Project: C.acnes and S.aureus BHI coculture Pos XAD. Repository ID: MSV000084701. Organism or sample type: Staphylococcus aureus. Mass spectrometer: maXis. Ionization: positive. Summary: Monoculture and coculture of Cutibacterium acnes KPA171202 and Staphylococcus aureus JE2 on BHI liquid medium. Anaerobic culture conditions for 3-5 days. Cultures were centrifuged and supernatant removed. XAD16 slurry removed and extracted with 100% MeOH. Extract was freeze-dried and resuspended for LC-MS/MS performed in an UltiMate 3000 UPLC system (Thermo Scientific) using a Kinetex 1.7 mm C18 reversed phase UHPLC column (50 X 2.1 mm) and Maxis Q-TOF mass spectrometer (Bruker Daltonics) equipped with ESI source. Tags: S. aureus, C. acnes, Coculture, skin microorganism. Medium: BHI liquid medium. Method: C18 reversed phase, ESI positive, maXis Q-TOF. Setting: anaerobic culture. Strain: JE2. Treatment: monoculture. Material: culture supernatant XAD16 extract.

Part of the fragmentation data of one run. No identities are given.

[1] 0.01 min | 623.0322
- S [above 50% of base peak]: 540.0068 623.0319
- M [15-50%]: 393.9708 455.9867 475.9916 477.9887 558.0165
- W [below 15%]: 331.9528 413.9762 415.9725

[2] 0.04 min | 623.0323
- S [above 50% of base peak]: 540.0057 623.0325
- M [15-50%]: 393.9710 455.9875 475.9927 477.9895 558.0170
- W [below 15%]: 331.9537 413.9771 415.9717

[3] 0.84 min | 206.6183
- S [above 50% of base peak]: 110.0696
- W [below 15%]: 95.0578 102.0532 111.0721 129.1015 130.0469 156.0741 175.1186 176.1179 195.0849

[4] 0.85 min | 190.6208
- S [above 50% of base peak]: 110.0695
- M [15-50%]: 105.9614 156.0753
- W [below 15%]: 95.0575 107.9604 111.0714 129.1005 130.0853 167.9617 176.1168

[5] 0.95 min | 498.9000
- S [above 50% of base peak]: 158.9626 226.9502
- M [15-50%]: 191.0757
- W [below 15%]: 177.0602 227.9526 345.1482 359.1641 360.1711 430.2025

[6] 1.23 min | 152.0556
- S [above 50% of base peak]: 110.0333 135.0283 152.0552
- M [15-50%]: 128.0445
- W [below 15%]: 107.0502 109.0490 111.0385 129.0460 134.0434 136.0308

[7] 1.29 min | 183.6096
- S [above 50% of base peak]: 110.0695
- W [below 15%]: 99.0517 116.0696 116.9690 119.0490 128.0685 141.0621 155.0817 156.0734 179.0859

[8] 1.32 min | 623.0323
- S [above 50% of base peak]: 540.0052 623.0317
- M [15-50%]: 393.9705 455.9869 475.9930 477.9887 558.0167
- W [below 15%]: 413.9753 415.9717 541.0123

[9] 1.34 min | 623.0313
- S [above 50% of base peak]: 540.0050 623.0325
- M [15-50%]: 393.9694 413.9755 455.9884 475.9932 477.9880 558.0161
- W [below 15%]: 415.9732 541.0095

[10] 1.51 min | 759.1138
- S [above 50% of base peak]: 622.0296
- M [15-50%]: 121.0634 623.0354
- W [below 15%]: 122.0669 138.0900 540.0090 624.0349

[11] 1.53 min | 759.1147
- S [above 50% of base peak]: 622.0275
- M [15-50%]: 121.0635 623.0283
- W [below 15%]: 122.0663 136.0582 138.0898 540.0113 624.0284

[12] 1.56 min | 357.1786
- S [above 50% of base peak]: 187.1064
- M [15-50%]: 110.0690 127.0851 143.0797 155.0788 171.0710 227.1001 244.1254
- W [below 15%]: 188.1175 209.0928

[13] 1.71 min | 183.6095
- S [above 50% of base peak]: 110.0699
- W [below 15%]: 111.0732 114.0533 116.0686 119.0478 123.0431 136.0732 156.0766 157.0949

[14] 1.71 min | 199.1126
- S [above 50% of base peak]: 110.0698
- W [below 15%]: 111.0727 141.0650 156.0797 166.0608 169.1314 178.1324 181.1055 197.0903 197.1268

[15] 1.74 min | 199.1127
- S [above 50% of base peak]: 110.0698
- W [below 15%]: 111.0706 120.0790 136.0838 138.0654 156.0758 166.0612 178.1328 181.1074 197.1281

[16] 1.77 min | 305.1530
- S [above 50% of base peak]: 227.1127 244.1392
- M [15-50%]: 136.0738
- W [below 15%]: 115.0846 185.0937 201.1225 203.1009 209.1020 228.1158 245.1411

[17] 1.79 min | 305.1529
- S [above 50% of base peak]: 227.1127 244.1396
- M [15-50%]: 136.0742
- W [below 15%]: 185.0924 201.1246 202.1171 203.1021 209.1025 228.1151 245.1412

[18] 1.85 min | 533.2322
- S [above 50% of base peak]: 462.1950 533.2332
- W [below 15%]: 129.0987 155.0814 187.1044 319.1361 347.1298 365.1414 366.1472 463.1969

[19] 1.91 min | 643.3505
- S [above 50% of base peak]: 643.3531
- M [15-50%]: 390.1594 456.2167 487.2152
- W [below 15%]: 171.0744 175.1192 244.1282 299.1364 473.2491 488.2141

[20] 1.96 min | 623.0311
- S [above 50% of base peak]: 540.0061 623.0320
- M [15-50%]: 393.9690 455.9882 475.9933 477.9892 558.0162
- W [below 15%]: 413.9763 415.9721 541.0119

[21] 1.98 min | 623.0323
- S [above 50% of base peak]: 540.0052 623.0320
- M [15-50%]: 393.9700 455.9881 475.9928 477.9881 558.0179
- W [below 15%]: 413.9749 415.9691 541.0085

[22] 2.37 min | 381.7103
- S [above 50% of base peak]: 136.0744
- M [15-50%]: 129.1007 215.1381 239.1483 240.1335
- W [below 15%]: 147.0422 181.0959 239.1126 343.2348 379.2078

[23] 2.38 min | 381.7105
- S [above 50% of base peak]: 136.0741
- M [15-50%]: 129.1011 181.0958 215.1380 239.1492 240.1344
- W [below 15%]: 119.0478 137.0768 147.0430 239.1131

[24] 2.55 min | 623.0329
- S [above 50% of base peak]: 540.0058 623.0318
- M [15-50%]: 393.9701 455.9873 475.9937 477.9900 558.0168
- W [below 15%]: 331.9541 413.9767 415.9717

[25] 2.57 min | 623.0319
- S [above 50% of base peak]: 540.0050 623.0321
- M [15-50%]: 393.9689 455.9870 475.9928 477.9890 558.0161
- W [below 15%]: 331.9540 413.9759 415.9714

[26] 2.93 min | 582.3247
- S [above 50% of base peak]: 129.1006 215.1384 582.3239
- M [15-50%]: 240.1329
- W [below 15%]: 130.1040 216.1402 343.2338 351.1635 368.1895 465.2454

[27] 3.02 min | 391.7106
- S [above 50% of base peak]: 203.1034 244.1640 313.1985 355.1857
- M [15-50%]: 120.0807 155.0828 226.1548 230.1401 309.1816 357.1980

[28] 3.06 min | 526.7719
- S [above 50% of base peak]: 203.1021
- M [15-50%]: 110.0697 223.1531 341.2131
- W [below 15%]: 166.0511 204.1041 244.1665 251.1481 279.1358 361.1971

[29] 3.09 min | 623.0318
- S [above 50% of base peak]: 540.0062 623.0323
- M [15-50%]: 393.9695 455.9867 475.9920 477.9896 558.0160
- W [below 15%]: 413.9743 415.9715 541.0079

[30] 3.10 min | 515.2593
- S [above 50% of base peak]: 270.1913 302.1333
- M [15-50%]: 110.0695 129.0991 155.0826 186.1229 244.1658 271.1952 313.1502
- W [below 15%]: 211.1438

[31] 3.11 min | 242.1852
- S [above 50% of base peak]: 141.1007 181.0955 225.1597
- M [15-50%]: 113.1057 125.0692 152.1425 197.1642
- W [below 15%]: 112.0760 153.1006 226.1603

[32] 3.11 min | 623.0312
- S [above 50% of base peak]: 540.0055 623.0313
- M [15-50%]: 393.9685 415.9725 455.9856 475.9944 477.9883 558.0159
- W [below 15%]: 331.9557 413.9758

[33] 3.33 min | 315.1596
- S [above 50% of base peak]: 130.0635 298.1534
- M [15-50%]: 167.0812 169.0955 186.1218 299.1569
- W [below 15%]: 129.1005 131.0657 170.0585 272.1340

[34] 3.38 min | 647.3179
- S [above 50% of base peak]: 583.3188 647.3179
- M [15-50%]: 244.1395 566.2929 584.3225
- W [below 15%]: 227.1129 229.1540 255.1076 272.1348 470.2345

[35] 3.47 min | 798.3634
- S [above 50% of base peak]: 454.2286 798.3647
- M [15-50%]: 357.1752 442.1920 455.2328 511.2509 612.2663
- W [below 15%]: 155.0805 268.1289 424.1826

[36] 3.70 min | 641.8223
- S [above 50% of base peak]: 314.1699
- M [15-50%]: 217.1173 269.1058 315.1729 380.1710 397.1641 641.8206
- W [below 15%]: 363.1766 485.2393 573.3140

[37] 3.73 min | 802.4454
- S [above 50% of base peak]: 244.1282 802.4453
- M [15-50%]: 504.2452 559.3232
- W [below 15%]: 245.1316 261.1224 299.2067 407.1914 505.2466 560.3273

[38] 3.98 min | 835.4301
- S [above 50% of base peak]: 454.2284 511.2505 835.4308
- M [15-50%]: 357.1760 455.2313 512.2519
- W [below 15%]: 155.0800 244.1281 479.2599 721.3885

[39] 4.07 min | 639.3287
- S [above 50% of base peak]: 496.7626 497.2640
- M [15-50%]: 314.1706 411.7270 555.2889 612.3112
- W [below 15%]: 217.1172 244.1282 353.2177 497.7660

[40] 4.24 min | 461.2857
- S [above 50% of base peak]: 110.0698 223.1542 251.1493
- M [15-50%]: 178.1326
- W [below 15%]: 183.1475 206.1275 211.1425 224.1562 252.1518 330.1916

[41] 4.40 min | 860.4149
- S [above 50% of base peak]: 373.1710
- M [15-50%]: 203.1016 374.1746 656.3254 860.4162
- W [below 15%]: 171.0751 284.1599 375.1685 460.2552 488.2506

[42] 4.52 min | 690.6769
- S [above 50% of base peak]: 426.7521 428.2135
- M [15-50%]: 217.1327 235.1426 245.1282 263.1381 323.1703 331.1607 427.2532 608.3766

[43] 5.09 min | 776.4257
- S [above 50% of base peak]: 245.1122
- M [15-50%]: 583.3234 725.4186
- W [below 15%]: 230.1121 246.1162 331.1608 584.3271 626.3494 707.4088 726.4213

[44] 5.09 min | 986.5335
- S [above 50% of base peak]: 480.2804 986.5346
- M [15-50%]: 337.2221 365.2172 481.2835 724.4023 725.4052
- W [below 15%]: 383.2280 609.3395 871.4706

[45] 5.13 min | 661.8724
- S [above 50% of base peak]: 245.1124
- M [15-50%]: 397.2440 496.3118 583.3223
- W [below 15%]: 229.1541 246.1160 298.1749 342.1814 455.2647 584.3264

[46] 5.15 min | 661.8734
- S [above 50% of base peak]: 245.1125
- M [15-50%]: 229.1535 383.2278 397.2426 496.3126 583.3226
- W [below 15%]: 230.1125 244.1282 246.1154 320.1588

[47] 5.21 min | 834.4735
- S [above 50% of base peak]: 344.1807 725.4189
- M [15-50%]: 227.1020 230.1126 331.1599 345.1836 583.3233 626.3526 707.4067 726.4224

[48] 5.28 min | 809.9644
- S [above 50% of base peak]: 360.1902
- M [15-50%]: 361.1937
- W [below 15%]: 200.1374 228.1328 263.1375 362.1960 459.2592 638.3496

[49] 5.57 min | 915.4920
- S [above 50% of base peak]: 245.1132 383.2277
- M [15-50%]: 204.0864 229.1537 274.0921 289.1538 344.1804 384.2294 583.3266 627.3502

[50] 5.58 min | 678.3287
- S [above 50% of base peak]: 229.1537
- M [15-50%]: 199.0706 212.1022 245.1133 440.2498 534.2197
- W [below 15%]: 230.1571 244.1297 270.1089 647.3058

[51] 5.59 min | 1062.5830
- S [above 50% of base peak]: 638.3505 852.4839
- M [15-50%]: 215.1373 245.1123 409.2431 519.2942 537.3015 639.3539 848.4513 853.4828

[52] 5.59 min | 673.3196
- S [above 50% of base peak]: 244.1283
- M [15-50%]: 267.1329
- W [below 15%]: 147.0750 226.1179 227.1014 229.1529 245.1274 268.1358 430.1972 670.4039

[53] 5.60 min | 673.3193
- S [above 50% of base peak]: 244.1281
- M [15-50%]: 147.0753 267.1328
- W [below 15%]: 130.0490 197.1280 227.1013 229.1520 245.1293 268.1364

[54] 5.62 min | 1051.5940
- S [above 50% of base peak]: 1051.5953
- M [15-50%]: 245.1129 583.3237 827.4315
- W [below 15%]: 229.1537 244.1277 344.1800 360.1909 584.3284 828.4321

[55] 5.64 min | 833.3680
- S [above 50% of base peak]: 260.1235
- M [15-50%]: 340.1493 383.1920 411.1862
- W [below 15%]: 136.0743 185.0905 229.1532 261.1259 412.1904 574.2500

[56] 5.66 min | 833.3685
- S [above 50% of base peak]: 260.1226 411.1867
- M [15-50%]: 229.1539 261.1258 326.2068 340.1489 383.1922
- W [below 15%]: 136.0736 185.0903 574.2493

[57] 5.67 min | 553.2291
- S [above 50% of base peak]: 229.1534
- M [15-50%]: 166.0848 183.1474 230.1581 231.1123
- W [below 15%]: 120.0785 181.0953 209.0907 277.1193 551.3372

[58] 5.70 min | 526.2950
- S [above 50% of base peak]: 130.0634 245.1129
- M [15-50%]: 195.1118 197.1631 225.1571 229.1534 300.1693 342.1804 427.2662 455.2676

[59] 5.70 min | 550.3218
- S [above 50% of base peak]: 229.1533
- W [below 15%]: 144.1009 181.0965 183.1479 209.0911 211.1431 226.1178 230.1562 245.1138 342.2386

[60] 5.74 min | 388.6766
- S [above 50% of base peak]: 136.0741 197.1274 203.1018 340.1493
- M [15-50%]: 225.1223
- W [below 15%]: 137.0777 185.0911 198.1303 204.1053 341.1524

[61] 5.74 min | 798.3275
- S [above 50% of base peak]: 798.3286
- M [15-50%]: 230.1126 459.1829
- W [below 15%]: 203.1026 231.1162 354.1646 439.2540 467.2484 473.2754 711.2964

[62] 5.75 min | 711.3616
- S [above 50% of base peak]: 428.2128
- M [15-50%]: 229.1532 323.1707 331.1601 429.2173 673.3385 698.3852
- W [below 15%]: 226.1183 391.2322 599.3185

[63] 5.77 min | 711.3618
- S [above 50% of base peak]: 428.2128
- M [15-50%]: 229.1537 323.1690 331.1597 429.2175 673.3383 698.3881
- W [below 15%]: 278.1494 599.3195 617.3284

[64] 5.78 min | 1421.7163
- S [above 50% of base peak]: 428.2125
- M [15-50%]: 429.2155
- W [below 15%]: 575.2823 576.2849 698.3889 706.3237 716.3975 847.4435 994.5046 995.5143

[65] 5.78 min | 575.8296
- S [above 50% of base peak]: 229.1534
- M [15-50%]: 198.0865
- W [below 15%]: 195.1126 211.1429 217.1306 230.1561 274.1531 317.1594 344.1809 345.1564

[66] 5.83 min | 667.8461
- S [above 50% of base peak]: 244.1279 341.1812
- M [15-50%]: 342.1830
- W [below 15%]: 229.1532 245.1280 278.1491 296.1588 391.2330 526.2717 599.3194

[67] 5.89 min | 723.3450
- S [above 50% of base peak]: 229.1536
- M [15-50%]: 212.1026 289.1023 360.1390 439.2908 440.2490 440.2924 534.2192
- W [below 15%]: 280.2005 379.1969

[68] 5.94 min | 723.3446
- S [above 50% of base peak]: 229.1532
- M [15-50%]: 212.1017 280.2000 289.1023 439.2905 440.2495 440.2946 534.2184
- W [below 15%]: 360.1405 379.1951

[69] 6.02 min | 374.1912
- S [above 50% of base peak]: 213.1224
- M [15-50%]: 116.0700 120.0790 136.0736 167.1149 181.1322 209.1267 231.1145 233.1283 326.2061

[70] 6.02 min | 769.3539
- S [above 50% of base peak]: 769.3535
- W [below 15%]: 177.1130 183.1474 211.1416 229.1525 230.1109 244.1269 245.1100 626.2925 672.3004

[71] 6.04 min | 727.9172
- S [above 50% of base peak]: 229.1529 244.1284
- M [15-50%]: 215.1371 230.1136 245.1269
- W [below 15%]: 197.1290 338.1321 344.1828 437.2055 440.2533

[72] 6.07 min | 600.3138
- S [above 50% of base peak]: 229.1537 383.2277
- M [15-50%]: 183.1481 211.1428 217.1326 247.1170 275.1121 286.1746 384.2308 411.2234

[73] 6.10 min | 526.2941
- S [above 50% of base peak]: 245.1123
- M [15-50%]: 197.1632 225.1584 342.1809 455.2635
- W [below 15%]: 120.0788 246.1143 343.1806 427.2677 456.2661

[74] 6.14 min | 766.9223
- S [above 50% of base peak]: 344.1805 409.2071 508.2764 583.3229
- M [15-50%]: 227.1015 381.2113 480.2807 509.2794 584.3263 607.3436

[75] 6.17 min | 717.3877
- S [above 50% of base peak]: 245.1122
- M [15-50%]: 381.2115 409.2062 508.2759 509.2781 583.3224 584.3256
- W [below 15%]: 246.1160 455.2637 607.3427

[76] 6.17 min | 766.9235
- S [above 50% of base peak]: 344.1812 409.2072 508.2756 583.3230
- M [15-50%]: 227.1012 229.1543 244.1273 381.2118 509.2806 607.3417

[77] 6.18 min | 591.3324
- S [above 50% of base peak]: 215.1378
- M [15-50%]: 302.1850
- W [below 15%]: 133.0844 216.1412 308.1957 316.1851 330.1792 391.2314 409.2427 537.3015

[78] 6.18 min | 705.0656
- S [above 50% of base peak]: 245.1125
- M [15-50%]: 226.1536 244.1280 254.1501 411.1868 583.3228
- W [below 15%]: 229.1535 246.1145 342.1779 455.2653

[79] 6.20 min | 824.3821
- S [above 50% of base peak]: 229.1534 440.2497 491.1763
- M [15-50%]: 212.1021 230.1577 441.2529 473.1685 534.2212 562.2136 647.3055

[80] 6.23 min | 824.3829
- S [above 50% of base peak]: 229.1526 440.2480 491.1772
- M [15-50%]: 212.1010 344.1798 441.2496 473.1666 534.2168 562.2118 647.3023

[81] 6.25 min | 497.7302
- S [above 50% of base peak]: 116.0691 136.0737
- M [15-50%]: 233.1261 244.0924 248.0861 261.1218 331.1265 359.1183 478.1873
- W [below 15%]: 229.1533

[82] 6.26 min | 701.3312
- S [above 50% of base peak]: 229.1537
- M [15-50%]: 212.1021 230.1574 245.0767 245.1131 316.1130 440.2499 534.2170
- W [below 15%]: 227.0657 288.1190

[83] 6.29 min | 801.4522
- S [above 50% of base peak]: 360.1902
- M [15-50%]: 361.1957 799.5032
- W [below 15%]: 133.0830 177.1122 229.1525 230.1135 263.1378 344.1789 638.3497

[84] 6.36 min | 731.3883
- S [above 50% of base peak]: 245.1133
- M [15-50%]: 229.1533 409.2079 437.2018 536.2697 583.3232
- W [below 15%]: 246.1156 338.1366 344.1800 455.2625

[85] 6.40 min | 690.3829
- S [above 50% of base peak]: 229.1529 245.1119
- M [15-50%]: 244.1270 342.1783 406.1937 455.2613 583.3235
- W [below 15%]: 215.1377 246.1181 638.3488

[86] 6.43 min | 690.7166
- S [above 50% of base peak]: 245.1129
- M [15-50%]: 229.1525 406.1928 583.3233
- W [below 15%]: 133.0834 246.1164 342.1781 455.2614 584.3218 638.3543

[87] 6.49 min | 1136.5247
- S [above 50% of base peak]: 825.4356 923.4148 1136.5243
- M [15-50%]: 397.2068 496.2763 610.3198 709.3857 826.4426 924.4148 1038.5487

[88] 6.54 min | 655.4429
- S [above 50% of base peak]: 326.2070
- M [15-50%]: 133.0842 177.1112 229.1546 244.1286 327.2096
- W [below 15%]: 221.1371 245.1237 302.1800 330.1802

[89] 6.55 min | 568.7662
- S [above 50% of base peak]: 186.1223 284.1230
- M [15-50%]: 201.1221 214.1175 312.1544 369.2119 397.2063 496.2747
- W [below 15%]: 141.1004 169.0960

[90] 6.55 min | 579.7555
- S [above 50% of base peak]: 186.1222
- M [15-50%]: 133.0839 177.1097 201.1220 214.1190 229.1543 284.1233 397.2066
- W [below 15%]: 187.1246 239.1403

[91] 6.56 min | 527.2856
- S [above 50% of base peak]: 133.0845 245.1134 297.1426
- M [15-50%]: 177.1107 217.1324 229.1527 281.1485 342.1820 427.2683 455.2595

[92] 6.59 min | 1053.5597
- S [above 50% of base peak]: 245.1122 583.3242
- M [15-50%]: 342.1826 455.2590 584.3288 827.4318 828.4237
- W [below 15%]: 373.1709 568.3074 681.4001

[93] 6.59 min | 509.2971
- S [above 50% of base peak]: 281.1493
- M [15-50%]: 116.0683 183.1480 229.1534 282.1495
- W [below 15%]: 133.0844 155.0804 156.0997 177.1083 211.1447

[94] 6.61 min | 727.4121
- S [above 50% of base peak]: 229.1536 261.1333 289.1278
- M [15-50%]: 386.1797
- W [below 15%]: 133.0837 183.1477 230.1562 262.1360 290.1311 439.2896

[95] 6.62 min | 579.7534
- S [above 50% of base peak]: 186.1228
- M [15-50%]: 133.0839 177.1125 201.1205 214.1181 229.1536 284.1240 397.2046
- W [below 15%]: 169.0966 312.1559

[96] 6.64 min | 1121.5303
- S [above 50% of base peak]: 1121.5304
- M [15-50%]: 365.2163 594.3249 595.3276
- W [below 15%]: 230.1130 245.1088 337.2227 366.2207 583.3231 1104.4949

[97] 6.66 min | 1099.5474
- S [above 50% of base peak]: 365.2177 594.3243
- M [15-50%]: 230.1116 337.2231 366.2185 595.3278
- W [below 15%]: 229.1543 359.1606 440.2502 612.2285

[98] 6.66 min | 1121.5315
- S [above 50% of base peak]: 1121.5333
- M [15-50%]: 230.1085 245.1118 337.2208 344.1805 365.2144 583.3289 594.3260 595.3234 926.5096

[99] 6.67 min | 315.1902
- S [above 50% of base peak]: 152.0554 200.1644
- M [15-50%]: 135.0299 153.0401 154.1577 178.0608 206.0565 273.1335
- W [below 15%]: 156.0996 201.1671

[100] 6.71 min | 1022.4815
- S [above 50% of base peak]: 1022.4816
- M [15-50%]: 245.1118 383.1951 397.2049 496.2757 583.3188 595.3453 924.5030 925.5065
- W [below 15%]: 468.2834

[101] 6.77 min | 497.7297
- S [above 50% of base peak]: 116.0690 136.0745 359.1180
- M [15-50%]: 215.1387 233.1283 244.0895 248.0874 253.2284 261.1235 267.1323

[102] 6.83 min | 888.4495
- S [above 50% of base peak]: 229.1539 383.2275
- M [15-50%]: 286.1757 359.1591 384.2305
- W [below 15%]: 155.0803 230.1572 337.2210 360.1635 506.2293

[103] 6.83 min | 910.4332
- S [above 50% of base peak]: 910.4335
- W [below 15%]: 133.0840 229.1554 230.1534 286.1748 383.2289 384.2296 405.2092 797.3489 798.3560

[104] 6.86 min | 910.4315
- S [above 50% of base peak]: 910.4342
- M [15-50%]: 229.1542 244.1293 245.1141
- W [below 15%]: 133.0859 230.1159 344.1828 383.2294 384.2257 797.3376

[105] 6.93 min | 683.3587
- S [above 50% of base peak]: 230.1119
- W [below 15%]: 133.0587 133.0854 213.0848 229.1528 231.1144 244.1270 327.1894 329.1810 355.1841

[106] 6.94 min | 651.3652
- S [above 50% of base peak]: 229.1532 244.1271
- M [15-50%]: 133.0835 147.0769 177.1097 212.1011
- W [below 15%]: 227.1014 245.1285 309.1784 440.2493

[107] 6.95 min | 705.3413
- S [above 50% of base peak]: 705.3433
- M [15-50%]: 133.0843 177.1126 183.1479 229.1524 464.2426 591.3007 616.3297 688.3166
- W [below 15%]: 351.1442

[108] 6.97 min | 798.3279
- S [above 50% of base peak]: 459.1837 798.3276
- W [below 15%]: 133.0843 177.1114 229.1530 441.1725 460.1873 556.2018 574.2120 711.2985

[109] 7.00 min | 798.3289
- S [above 50% of base peak]: 459.1839 798.3282
- W [below 15%]: 133.0843 203.1004 229.1534 244.1286 372.1497 460.1861 574.2127 711.2970

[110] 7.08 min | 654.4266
- S [above 50% of base peak]: 133.0838 177.1108 244.1276
- M [15-50%]: 101.0584 129.0897 147.1015 173.1153 191.1270 199.0978 229.1526

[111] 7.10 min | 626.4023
- S [above 50% of base peak]: 133.0842 177.1104 228.1337 623.0317
- M [15-50%]: 211.1416 229.1521 284.1214 302.1698 360.1883 624.0298

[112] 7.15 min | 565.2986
- S [above 50% of base peak]: 193.0957 230.1125
- M [15-50%]: 221.0912 226.1169 231.1137 446.2025 468.2455
- W [below 15%]: 133.0830 213.0856 339.2005

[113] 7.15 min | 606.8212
- S [above 50% of base peak]: 230.1126
- M [15-50%]: 133.0837 136.0741 177.1117 337.2229 365.2180
- W [below 15%]: 213.0850 217.1344 245.1266 252.1347

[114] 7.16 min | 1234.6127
- S [above 50% of base peak]: 1234.6145
- M [15-50%]: 365.2178 594.3242 595.3270
- W [below 15%]: 245.1100 337.2262 344.1835 366.2262 839.4598 1217.5972

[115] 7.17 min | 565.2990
- S [above 50% of base peak]: 193.0958 230.1127
- M [15-50%]: 213.0858 221.0908 226.1174 446.2025 468.2448
- W [below 15%]: 133.0845 177.1103 339.2043

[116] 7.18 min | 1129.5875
- S [above 50% of base peak]: 688.3292 801.4154
- M [15-50%]: 221.0906 226.1174 230.1106 446.2073 559.2858 689.3320 802.4147 900.4801

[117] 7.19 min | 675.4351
- S [above 50% of base peak]: 133.0836 177.1113 191.1249
- M [15-50%]: 129.0892 147.1016 229.1530 244.1297 283.1089 326.2039 351.2000

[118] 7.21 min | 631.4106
- S [above 50% of base peak]: 133.0844 177.1112
- M [15-50%]: 102.0666 129.0892 147.1009 191.1280 229.1519 244.1276 245.1092 249.1681
